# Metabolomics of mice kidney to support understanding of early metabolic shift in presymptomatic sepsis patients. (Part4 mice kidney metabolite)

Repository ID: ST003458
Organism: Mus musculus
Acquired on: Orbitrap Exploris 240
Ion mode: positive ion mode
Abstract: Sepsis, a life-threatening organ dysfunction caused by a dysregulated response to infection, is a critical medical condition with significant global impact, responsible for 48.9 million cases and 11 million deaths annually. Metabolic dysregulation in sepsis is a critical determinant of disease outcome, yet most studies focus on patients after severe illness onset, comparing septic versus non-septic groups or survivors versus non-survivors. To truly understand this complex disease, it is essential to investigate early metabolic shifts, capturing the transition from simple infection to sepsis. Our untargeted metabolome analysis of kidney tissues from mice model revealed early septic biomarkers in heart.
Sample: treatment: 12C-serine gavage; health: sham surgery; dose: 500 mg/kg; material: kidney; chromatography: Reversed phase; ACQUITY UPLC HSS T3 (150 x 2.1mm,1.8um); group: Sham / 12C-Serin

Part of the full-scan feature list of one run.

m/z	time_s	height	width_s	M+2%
350.181	278	3.9e5	3	-
422.256	278	2.6e5	3	-
215.103	279	5.3e5	4	-
214.119	279	5.3e5	3	-
331.234	279	2.1e5	3	-
287.669	280	1.6e6	3	-
278.117	280	9.0e5	3	-
232.129	280	6.5e5	3	-
259.104	280	3.1e5	3	-
86.060	280	2.4e5	3	-
259.129	280	2.0e5	3	-
261.090	280	1.9e5	3	-
112.050	280	7.5e5	3	-
196.181	280	4.6e5	3	-
373.256	280	4.2e5	2	-
388.256	280	2.7e5	3	-
383.138	281	8.6e5	3	-
282.142	281	2.7e5	3	-
586.849	281	2.3e5	3	-
144.066	282	2.1e5	5	-
204.134	282	2.1e5	2	-
359.204	282	9.6e5	3	-
258.156	282	5.6e5	4	-
303.166	283	4.3e5	3	-
436.199	283	4.1e5	3	-
357.250	283	3.7e5	3	-
325.148	283	2.0e5	3	-
260.197	284	1.2e6	3	-
307.025	284	1.0e6	3	54
117.959	284	9.8e5	8	-
347.028	284	7.2e5	3	-
345.028	284	6.1e5	3	-
79.042	284	3.3e5	3	-
145.037	284	3.0e5	3	-
222.980	284	2.7e5	3	-
240.991	284	2.6e5	3	-
368.910	284	2.1e5	3	-
185.165	284	8.9e5	4	-
365.174	284	3.9e5	3	-
69.045	284	3.8e5	3	-
90.055	284	2.9e5	5	-
203.103	284	2.5e5	3	-
114.055	284	2.1e5	5	-
374.240	285	1.4e6	3	-
215.139	285	1.2e6	4	-
258.174	285	6.3e5	3	-
251.106	285	5.1e5	3	-
294.181	286	1.6e6	3	-
500.319	286	1.0e6	3	-
375.188	286	3.6e5	3	-
315.166	286	2.0e5	3	-
286.187	287	3.4e5	3	-
377.197	287	2.9e5	3	-
318.166	287	2.4e5	4	-
166.072	288	8.7e5	3	-
427.230	288	4.7e5	3	-
269.150	288	3.9e5	2	-
488.265	289	1.0e6	3	-
388.173	289	9.2e5	2	-
339.059	289	9.0e5	3	-
359.240	289	8.5e5	3	-
303.145	289	6.7e5	4	-
233.113	289	4.6e5	3	-
276.155	289	2.6e5	3	-
291.105	289	2.4e5	2	-
264.144	289	2.2e5	5	-
372.206	289	2.0e5	4	-
229.155	289	4.5e5	3	-
236.128	289	3.2e5	8	-
72.044	289	2.6e5	3	-
397.124	290	6.7e5	3	-
410.216	290	2.2e5	2	-
156.138	291	3.6e5	4	-
445.277	291	3.1e5	3	-
311.124	291	4.8e5	4	-
388.219	291	2.6e5	2	-
416.262	291	2.5e5	3	-
260.149	292	1.5e6	3	-
215.103	292	6.1e5	3	-
359.265	292	6.0e5	3	-
258.174	292	2.0e5	3	-
252.159	293	8.8e5	11	-
205.118	293	8.7e5	4	-
306.166	293	5.5e5	3	-
288.156	293	4.2e5	3	-
345.213	293	3.3e5	2	-
407.251	293	3.0e5	3	-
260.160	293	2.4e5	4	-
333.682	294	3.7e5	3	-
129.055	294	2.4e5	4	-
415.194	294	2.0e5	3	-
196.097	294	5.9e5	3	-
603.262	294	2.2e5	3	-
317.182	294	2.1e5	3	-
359.240	295	8.6e5	4	-
435.202	295	5.2e5	3	-
272.124	295	2.5e5	3	-
217.118	295	2.4e5	3	-
293.675	295	2.3e5	3	-
164.057	296	1.3e6	3	-
